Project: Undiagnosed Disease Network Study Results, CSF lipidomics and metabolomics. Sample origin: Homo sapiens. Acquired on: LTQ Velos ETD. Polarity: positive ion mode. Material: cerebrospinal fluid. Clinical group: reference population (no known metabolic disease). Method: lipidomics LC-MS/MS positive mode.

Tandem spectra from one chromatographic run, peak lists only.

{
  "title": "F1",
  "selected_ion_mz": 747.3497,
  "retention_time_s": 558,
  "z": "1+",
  "Mz": [319.2325, 354.9440, 379.4185, 465.0379, 537.0843, 557.2798, 561.1349, 614.4468, 631.3370, 632.3320, 651.2297, 661.2863, 686.2385, 687.3649, 688.3467, 689.2348, 689.9872, 709.0252, 711.6024, 728.8204, 729.7524, 730.4130],
  "rel_int": [8, 11, 5, 7, 8, 5, 8, 6, 8, 10, 6, 5, 6, 39, 34, 12, 9, 13, 10, 14, 35, 100]
}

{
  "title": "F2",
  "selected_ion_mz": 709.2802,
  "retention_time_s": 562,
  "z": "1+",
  "Mz": [463.1659, 651.3222, 659.2887, 709.2812],
  "rel_int": [1, 21, 1, 100]
}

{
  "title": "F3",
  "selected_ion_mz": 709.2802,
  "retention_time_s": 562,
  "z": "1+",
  "Mz": [651.3185, 652.3125, 659.2878],
  "rel_int": [100, 6, 12]
}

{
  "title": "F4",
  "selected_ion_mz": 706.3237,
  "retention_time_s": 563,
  "Mz": [577.2755, 621.2640, 633.2262, 643.0810, 662.1967, 671.4549, 687.3323, 688.2634, 689.4200],
  "rel_int": [15, 5, 7, 4, 4, 5, 12, 9, 100]
}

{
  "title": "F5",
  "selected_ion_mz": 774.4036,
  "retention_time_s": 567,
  "Mz": [443.2034, 458.0630, 598.2386, 622.9174, 631.6568, 634.0256, 637.7151, 650.8730, 684.5449, 687.3241, 689.1942, 689.9849, 697.5161, 713.6695, 714.3037, 715.3887, 716.3961, 717.9330, 718.5555, 738.3481, 756.3768, 757.5641],
  "rel_int": [20, 17, 16, 13, 18, 15, 48, 16, 16, 19, 91, 14, 100, 26, 17, 19, 33, 15, 16, 43, 74, 51]
}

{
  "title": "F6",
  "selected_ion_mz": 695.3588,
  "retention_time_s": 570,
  "Mz": [184.0735, 185.0776, 408.6533, 457.1948, 465.7906, 574.2816, 623.5490, 673.2132],
  "rel_int": [100, 8, 4, 10, 5, 5, 5, 6]
}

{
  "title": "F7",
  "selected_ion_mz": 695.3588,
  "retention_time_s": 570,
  "Mz": [184.0681, 365.0192, 435.2296, 473.4298, 479.2387, 583.2488, 597.2192, 601.3644, 610.1815, 619.4683, 621.3807, 622.3101, 626.9645, 635.4425, 637.2980, 647.7344, 650.7624, 654.3932, 657.0521, 659.4946, 677.3367, 684.8797],
  "rel_int": [100, 11, 11, 9, 9, 15, 11, 10, 19, 13, 23, 10, 10, 34, 54, 15, 16, 11, 16, 11, 44, 13]
}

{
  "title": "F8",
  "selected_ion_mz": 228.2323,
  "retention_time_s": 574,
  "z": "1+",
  "Mz": [71.0093, 88.1183, 97.0893, 102.1292, 116.1496, 130.1741, 140.1064, 151.1488, 168.1503, 169.1199, 170.2020, 172.2241, 175.0736, 182.2166, 185.1370, 186.0922, 187.1914, 193.2263, 193.9572, 195.9154, 210.2048, 211.1613],
  "rel_int": [5, 34, 6, 24, 10, 6, 5, 6, 9, 25, 20, 4, 41, 4, 4, 6, 6, 58, 7, 4, 51, 100]
}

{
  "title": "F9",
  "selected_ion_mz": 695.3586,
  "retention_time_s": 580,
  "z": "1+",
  "Mz": [97.9694, 101.0477, 137.0368, 184.0734, 218.8153, 236.9487, 315.2263, 330.9673, 389.4043, 424.4556, 457.1967, 481.6571, 518.2803, 533.5923, 575.0655, 684.9973],
  "rel_int": [10, 8, 8, 100, 9, 10, 11, 10, 10, 9, 15, 10, 9, 18, 11, 10]
}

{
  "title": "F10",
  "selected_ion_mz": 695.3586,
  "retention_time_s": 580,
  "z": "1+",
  "Mz": [184.0549, 395.1917, 396.8021, 460.0859, 467.1245, 533.6819, 565.3384, 607.3302, 610.3029, 621.5950, 635.4075, 637.2565, 638.3228, 649.5859, 650.7300, 651.5306, 659.4803, 663.4970, 666.3763, 676.7676, 677.5089, 686.8265],
  "rel_int": [79, 21, 18, 19, 22, 45, 42, 22, 23, 21, 95, 100, 31, 27, 28, 21, 39, 26, 21, 32, 74, 38]
}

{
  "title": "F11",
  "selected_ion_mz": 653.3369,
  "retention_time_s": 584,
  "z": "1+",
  "Mz": [181.0264, 267.1512, 329.0978, 369.1834, 409.0644, 447.1707, 541.1589, 597.2197, 621.3113],
  "rel_int": [24, 3, 4, 100, 5, 32, 16, 27, 6]
}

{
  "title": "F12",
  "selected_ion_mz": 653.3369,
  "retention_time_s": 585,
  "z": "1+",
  "Mz": [369.1320, 447.1361, 597.1772],
  "rel_int": [100, 27, 48]
}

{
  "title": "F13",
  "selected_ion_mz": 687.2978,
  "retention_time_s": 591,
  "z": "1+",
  "Mz": [198.9927, 331.0868, 387.1498, 519.1114, 575.1741, 631.2368, 687.2997],
  "rel_int": [19, 23, 66, 15, 77, 100, 22]
}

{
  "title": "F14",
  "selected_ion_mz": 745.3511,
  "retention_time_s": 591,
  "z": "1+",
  "Mz": [150.0473, 210.1373, 286.8764, 289.8679, 297.8679, 374.9015, 387.1518, 396.3622, 575.1713, 631.2362, 687.2985, 739.5899, 740.8786],
  "rel_int": [6, 5, 5, 5, 5, 5, 22, 5, 29, 100, 73, 5, 5]
}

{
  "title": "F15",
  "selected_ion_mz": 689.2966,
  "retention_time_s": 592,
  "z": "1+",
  "Mz": [198.9927, 200.9895, 331.0866, 332.0901, 333.0841, 387.1501, 388.1532, 389.1472, 521.1091, 576.1773, 577.1714, 632.2399, 633.2345, 689.2985],
  "rel_int": [5, 16, 3, 3, 20, 7, 10, 58, 13, 11, 75, 12, 100, 23]
}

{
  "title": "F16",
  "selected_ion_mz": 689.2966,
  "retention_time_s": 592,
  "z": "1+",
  "Mz": [389.1771, 577.2180, 631.6149, 632.6832, 633.3183],
  "rel_int": [3, 8, 10, 98, 100]
}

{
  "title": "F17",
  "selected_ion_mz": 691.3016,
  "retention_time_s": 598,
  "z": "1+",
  "Mz": [200.9895, 201.9929, 333.0839, 334.0873, 335.0900, 388.1525, 389.1469, 390.1502, 391.1530, 521.1092, 522.1117, 523.1143, 577.1714, 578.1744, 579.1774, 633.2336, 634.2379, 635.2399, 691.3035],
  "rel_int": [28, 5, 20, 18, 5, 3, 43, 60, 21, 6, 15, 7, 21, 81, 49, 13, 100, 76, 23]
}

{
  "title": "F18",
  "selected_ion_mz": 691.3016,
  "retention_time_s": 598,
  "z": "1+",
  "Mz": [578.1493, 633.6133, 634.3607, 635.1766],
  "rel_int": [5, 23, 100, 32]
}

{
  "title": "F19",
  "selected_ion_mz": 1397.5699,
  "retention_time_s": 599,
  "Mz": [709.3295, 710.3391, 711.2970],
  "rel_int": [99, 33, 100]
}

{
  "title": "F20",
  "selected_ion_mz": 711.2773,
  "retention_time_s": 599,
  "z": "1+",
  "Mz": [710.4414, 711.3069],
  "rel_int": [100, 88]
}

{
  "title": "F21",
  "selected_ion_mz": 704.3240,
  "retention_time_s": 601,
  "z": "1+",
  "Mz": [130.1428, 139.9058, 164.9957, 195.9211, 207.0217, 331.0876, 368.2269, 387.1483, 433.0962, 491.0861, 498.7077, 522.5428, 575.1755, 582.1616, 592.2291, 631.2369, 640.8939, 648.7857, 662.5115, 687.2935],
  "rel_int": [5, 5, 6, 5, 5, 10, 6, 41, 5, 6, 5, 5, 51, 7, 6, 100, 5, 9, 6, 41]
}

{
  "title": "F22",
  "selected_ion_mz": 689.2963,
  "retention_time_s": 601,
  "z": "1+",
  "Mz": [198.9924, 200.9893, 239.0468, 331.0864, 332.0898, 333.0835, 387.1493, 388.1526, 389.1463, 520.1132, 521.1086, 575.1750, 576.1769, 577.1709, 632.2393, 633.2342, 689.2975],
  "rel_int": [7, 17, 3, 5, 5, 21, 11, 16, 57, 4, 14, 5, 21, 76, 26, 100, 22]
}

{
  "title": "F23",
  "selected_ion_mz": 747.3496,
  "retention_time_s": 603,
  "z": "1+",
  "Mz": [687.3139, 688.2607, 689.2626],
  "rel_int": [21, 51, 100]
}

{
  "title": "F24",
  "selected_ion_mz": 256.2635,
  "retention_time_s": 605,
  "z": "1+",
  "Mz": [139.1580, 143.1852, 169.1637, 197.2169, 203.2179, 238.2429, 239.1968],
  "rel_int": [3, 3, 4, 3, 46, 31, 100]
}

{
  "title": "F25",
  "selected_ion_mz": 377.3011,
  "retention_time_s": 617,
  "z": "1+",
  "Mz": [85.0856, 92.0432, 99.1297, 102.1336, 113.1539, 116.1180, 132.0097, 135.1252, 195.2180, 209.1832, 247.1832, 261.1931, 263.2391, 275.2206, 279.2815, 317.1973, 319.2263, 321.1900, 335.1352, 345.3133, 359.3809, 360.3640],
  "rel_int": [100, 40, 16, 11, 12, 6, 58, 16, 8, 7, 10, 20, 7, 5, 6, 10, 11, 10, 7, 5, 79, 37]
}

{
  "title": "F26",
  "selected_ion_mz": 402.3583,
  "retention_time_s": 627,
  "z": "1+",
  "Mz": [156.2042, 174.1579, 269.2249, 270.2328, 283.3348, 311.3800, 312.3228, 342.0902, 343.1694, 366.2138, 367.1830, 384.2396, 385.1762],
  "rel_int": [5, 98, 100, 5, 8, 5, 5, 5, 5, 4, 5, 19, 22]
}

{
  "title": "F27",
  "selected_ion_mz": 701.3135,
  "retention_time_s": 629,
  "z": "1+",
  "Mz": [198.9927, 331.0868, 387.1499, 505.0954, 533.1270, 561.1584, 589.1898, 617.2205, 645.2522, 673.2834, 701.3154],
  "rel_int": [19, 23, 74, 15, 8, 80, 54, 52, 100, 9, 32]
}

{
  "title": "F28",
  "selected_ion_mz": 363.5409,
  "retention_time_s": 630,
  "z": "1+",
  "Mz": [90.1264, 100.0406, 123.1158, 137.1316, 151.8941, 253.9087, 297.8620, 307.8679, 346.3571, 346.3713, 346.4123, 346.4305, 346.6618],
  "rel_int": [100, 17, 24, 17, 18, 21, 20, 18, 16, 28, 28, 33, 22]
}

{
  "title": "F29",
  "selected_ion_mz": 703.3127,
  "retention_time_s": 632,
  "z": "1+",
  "Mz": [198.9929, 200.9897, 331.0870, 332.0905, 333.0842, 387.1499, 388.1533, 389.1471, 507.0932, 535.1246, 561.1581, 562.1619, 563.1564, 589.1905, 590.1929, 591.1878, 618.2250, 619.2192, 646.2556, 647.2510, 675.2817, 703.3143],
  "rel_int": [11, 17, 7, 7, 21, 19, 25, 65, 14, 7, 10, 32, 82, 6, 21, 54, 21, 54, 38, 100, 9, 33]
}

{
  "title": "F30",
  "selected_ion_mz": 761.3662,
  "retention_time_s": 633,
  "Mz": [219.1713, 676.5045, 701.3553, 702.4194, 703.3757, 705.3744, 725.2872, 728.4648, 742.6440, 743.4979, 744.5491],
  "rel_int": [5, 4, 24, 61, 100, 5, 3, 3, 5, 8, 5]
}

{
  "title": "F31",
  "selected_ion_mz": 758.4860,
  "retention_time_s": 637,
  "Mz": [281.0951, 374.1856, 457.2480, 503.0406, 505.2902, 670.4203, 674.2549, 694.8793, 697.1591, 698.3924, 700.7690, 701.4026, 702.4944, 703.5170, 716.5638, 720.0191, 725.4091, 726.5132, 727.5417, 739.5231, 740.5521, 741.4753],
  "rel_int": [27, 24, 11, 17, 70, 10, 15, 15, 10, 57, 25, 92, 45, 14, 10, 16, 54, 100, 25, 11, 40, 23]
}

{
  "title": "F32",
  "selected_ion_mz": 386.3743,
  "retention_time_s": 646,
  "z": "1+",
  "Mz": [137.0533, 173.1695, 223.1306, 229.2053, 246.2030, 255.1850, 270.9876, 293.1786, 300.7728, 311.2844, 314.1641, 323.0721, 325.1848, 327.1708, 338.2740, 340.2798, 341.1875, 345.0786, 350.4169, 352.1785, 368.2609, 369.1786],
  "rel_int": [13, 13, 14, 10, 13, 28, 12, 16, 21, 15, 10, 12, 19, 27, 15, 17, 19, 13, 30, 11, 70, 100]
}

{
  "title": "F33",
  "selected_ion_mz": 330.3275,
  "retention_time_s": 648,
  "Mz": [311.2989, 312.3473, 313.2995],
  "rel_int": [12, 100, 29]
}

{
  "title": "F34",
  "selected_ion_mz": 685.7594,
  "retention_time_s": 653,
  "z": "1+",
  "Mz": [366.2686, 367.2718, 685.7601],
  "rel_int": [86, 4, 100]
}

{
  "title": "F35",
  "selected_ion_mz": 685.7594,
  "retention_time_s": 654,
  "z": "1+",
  "Mz": [336.2419, 366.2407, 367.2138, 595.4350, 667.5503],
  "rel_int": [3, 100, 10, 4, 5]
}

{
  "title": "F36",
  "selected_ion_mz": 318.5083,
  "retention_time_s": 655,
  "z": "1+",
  "Mz": [109.1282, 111.1232, 122.1589, 127.1223, 143.1580, 198.2533],
  "rel_int": [5, 100, 4, 38, 29, 4]
}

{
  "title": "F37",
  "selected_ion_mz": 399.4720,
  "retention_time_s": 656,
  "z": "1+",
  "Mz": [115.0396, 146.0154, 198.9949, 255.1102, 267.1291, 269.2439, 281.1041, 296.1964, 299.1139, 311.1659, 325.1834, 339.2602, 341.1675, 343.1196, 353.2348, 358.4169, 363.2511, 376.4433, 381.1843, 382.2002, 383.0991],
  "rel_int": [16, 9, 15, 10, 4, 5, 3, 4, 89, 7, 4, 4, 4, 5, 6, 100, 3, 11, 22, 5, 4]
}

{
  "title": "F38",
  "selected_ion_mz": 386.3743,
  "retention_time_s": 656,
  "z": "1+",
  "Mz": [133.0622, 149.1599, 192.0141, 197.0118, 198.1345, 209.2131, 251.7315, 255.1343, 256.0995, 312.2281, 313.3904, 325.3488, 326.1761, 328.2726, 331.2427, 337.0811, 343.0214, 345.3319, 350.3152, 351.2434, 368.2344, 369.0916],
  "rel_int": [5, 6, 6, 5, 7, 5, 6, 14, 8, 6, 5, 8, 19, 7, 9, 6, 5, 10, 13, 31, 23, 100]
}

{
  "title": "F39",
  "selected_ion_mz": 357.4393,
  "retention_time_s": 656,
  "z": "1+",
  "Mz": [311.3143, 357.4387],
  "rel_int": [1, 100]
}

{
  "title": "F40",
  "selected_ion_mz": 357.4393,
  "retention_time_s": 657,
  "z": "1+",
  "Mz": [90.0266, 209.1068, 211.0634, 227.1188, 265.2711, 283.2350, 299.0845, 310.2974, 311.3240, 338.4118, 339.2701],
  "rel_int": [7, 7, 7, 7, 6, 13, 8, 52, 100, 6, 37]
}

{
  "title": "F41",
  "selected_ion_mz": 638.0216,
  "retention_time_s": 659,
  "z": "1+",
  "Mz": [272.7687, 297.2348, 337.0252, 357.3986, 393.0886, 525.1829, 526.1827, 546.3082, 565.9738, 579.1802, 581.2426, 582.2475, 601.4910],
  "rel_int": [6, 6, 10, 6, 21, 35, 29, 7, 6, 6, 83, 100, 6]
}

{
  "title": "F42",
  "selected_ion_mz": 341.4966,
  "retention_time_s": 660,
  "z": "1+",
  "Mz": [97.1133, 123.1354, 181.1466, 183.2076, 193.1849, 197.0237, 205.2234, 209.0572, 211.1565, 253.2868, 257.2248, 263.2528, 267.2903, 281.2166, 285.2872, 295.2443, 297.2143, 299.3239, 305.2554, 309.3514, 323.2840, 324.3357],
  "rel_int": [10, 12, 16, 12, 8, 8, 9, 32, 9, 20, 7, 9, 11, 31, 14, 13, 9, 12, 12, 8, 100, 10]
}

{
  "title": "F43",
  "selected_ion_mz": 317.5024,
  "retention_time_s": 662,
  "Mz": [110.1317, 145.1494, 147.0683, 163.2138, 203.1766, 215.1469, 255.0101, 257.1496, 261.2418, 278.2942, 282.3325, 299.3632],
  "rel_int": [72, 17, 19, 40, 28, 15, 34, 21, 15, 12, 15, 100]
}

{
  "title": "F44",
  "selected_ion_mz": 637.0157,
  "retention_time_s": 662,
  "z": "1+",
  "Mz": [329.2432, 330.2480, 337.0246, 393.0873, 469.1169, 525.1814, 581.2428],
  "rel_int": [4, 6, 6, 14, 3, 37, 100]
}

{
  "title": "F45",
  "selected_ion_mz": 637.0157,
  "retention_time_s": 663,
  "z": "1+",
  "Mz": [330.3033, 525.2352, 581.2416],
  "rel_int": [3, 4, 100]
}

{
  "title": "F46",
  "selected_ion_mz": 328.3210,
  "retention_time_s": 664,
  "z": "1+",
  "Mz": [100.1054, 255.2566, 310.3161, 311.3215],
  "rel_int": [14, 33, 15, 100]
}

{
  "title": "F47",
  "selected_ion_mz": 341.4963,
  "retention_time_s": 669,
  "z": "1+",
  "Mz": [123.1507, 171.0637, 173.1002, 181.1352, 184.9766, 187.0377, 199.0598, 201.0586, 209.0592, 237.0187, 241.1679, 243.0822, 255.1251, 257.1220, 267.2263, 271.1494, 281.2334, 283.2308, 285.2014, 297.0070, 299.2726, 323.2094],
  "rel_int": [17, 26, 21, 22, 22, 30, 25, 18, 33, 22, 19, 30, 22, 24, 23, 23, 33, 24, 31, 18, 31, 100]
}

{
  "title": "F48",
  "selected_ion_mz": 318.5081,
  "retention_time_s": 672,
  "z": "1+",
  "Mz": [78.9805, 96.0767, 99.0715, 111.1276, 149.1918, 153.1417, 154.1772, 157.1234, 159.1576, 163.1676, 244.2531],
  "rel_int": [22, 16, 4, 100, 6, 6, 5, 10, 17, 6, 7]
}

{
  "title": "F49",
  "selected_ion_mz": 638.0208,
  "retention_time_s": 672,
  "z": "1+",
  "Mz": [108.8899, 133.1385, 187.8301, 204.9394, 215.9934, 254.2841, 330.2454, 331.2494, 371.2132, 393.0864, 405.2394, 411.3660, 440.9818, 510.4159, 515.5428, 525.1742, 526.1820, 572.3317, 581.2419, 582.2451, 610.8966, 626.3951],
  "rel_int": [9, 10, 8, 8, 11, 8, 18, 13, 9, 27, 9, 11, 10, 10, 9, 23, 40, 9, 100, 94, 10, 10]
}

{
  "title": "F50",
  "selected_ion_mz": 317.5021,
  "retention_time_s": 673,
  "Mz": [80.0924, 90.1099, 94.1042, 95.1134, 112.0736, 125.1540, 126.1137, 127.1247, 149.1058, 190.2235, 193.1145, 207.2521, 237.7322, 275.3205, 299.3055, 308.7199],
  "rel_int": [6, 13, 38, 100, 8, 12, 50, 44, 10, 20, 6, 11, 9, 7, 17, 7]
}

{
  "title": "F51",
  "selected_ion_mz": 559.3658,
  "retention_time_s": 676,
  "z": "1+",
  "Mz": [240.9992, 255.2502, 371.2009, 399.1765, 405.1934, 416.7183, 429.4349, 469.3366, 474.2776, 499.2123, 500.2398, 501.2271, 503.2723, 513.3657, 517.3057, 523.3242, 524.2369, 527.6438, 540.4301, 541.4062, 542.4286, 550.6634],
  "rel_int": [9, 7, 9, 7, 6, 8, 10, 11, 12, 36, 8, 42, 30, 7, 8, 18, 8, 8, 16, 100, 66, 8]
}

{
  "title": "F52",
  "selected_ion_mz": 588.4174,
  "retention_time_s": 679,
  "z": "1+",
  "Mz": [271.1595, 321.1757, 327.1465, 440.3329, 457.2246, 459.3790, 501.4122, 503.2324, 511.3665, 514.3635, 525.2582, 527.5397, 528.3430, 529.6467, 530.3558, 544.4606, 552.1970, 553.3171, 569.4855, 570.5352, 571.5184, 577.5591],
  "rel_int": [13, 11, 11, 12, 24, 11, 90, 28, 22, 13, 29, 17, 24, 36, 34, 13, 21, 46, 65, 100, 96, 12]
}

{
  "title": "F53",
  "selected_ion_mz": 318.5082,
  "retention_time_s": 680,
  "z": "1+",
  "Mz": [78.0252, 109.1279, 142.1560, 156.9539, 159.1463, 189.0771, 257.1767],
  "rel_int": [89, 26, 46, 59, 100, 26, 29]
}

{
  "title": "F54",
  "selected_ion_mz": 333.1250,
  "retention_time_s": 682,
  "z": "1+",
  "Mz": [277.0627, 333.1255],
  "rel_int": [100, 87]
}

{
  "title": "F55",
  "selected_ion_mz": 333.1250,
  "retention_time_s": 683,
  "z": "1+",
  "Mz": [277.0355],
  "rel_int": [100]
}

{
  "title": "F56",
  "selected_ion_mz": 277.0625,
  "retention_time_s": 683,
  "Mz": [109.1426, 121.0860, 149.1799, 150.1579, 151.1254, 152.0319, 163.1841, 181.0972, 189.1446, 201.1110, 203.1044, 204.9962, 206.1981, 218.2098, 219.2014, 223.0777, 231.1736, 233.2278, 235.2334, 241.2658, 259.1747, 260.1301],
  "rel_int": [8, 7, 6, 10, 24, 8, 21, 6, 7, 9, 17, 6, 8, 27, 59, 8, 25, 8, 40, 22, 100, 9]
}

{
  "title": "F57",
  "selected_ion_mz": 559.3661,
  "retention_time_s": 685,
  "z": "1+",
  "Mz": [499.2974, 501.4181, 503.2531, 541.5242, 542.5582],
  "rel_int": [8, 8, 100, 13, 3]
}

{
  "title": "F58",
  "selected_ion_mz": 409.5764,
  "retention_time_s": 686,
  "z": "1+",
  "Mz": [108.1475, 109.0780, 378.1469, 391.4346],
  "rel_int": [7, 100, 4, 12]
}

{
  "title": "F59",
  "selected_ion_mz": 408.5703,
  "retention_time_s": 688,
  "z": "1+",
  "Mz": [108.0958, 109.1020, 348.2581, 366.2685],
  "rel_int": [56, 100, 23, 5]
}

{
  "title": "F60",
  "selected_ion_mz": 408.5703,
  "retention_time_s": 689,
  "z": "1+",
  "Mz": [108.1051, 109.0885, 347.8429, 349.3640, 377.3557, 390.4022, 391.2654],
  "rel_int": [53, 100, 6, 4, 4, 20, 4]
}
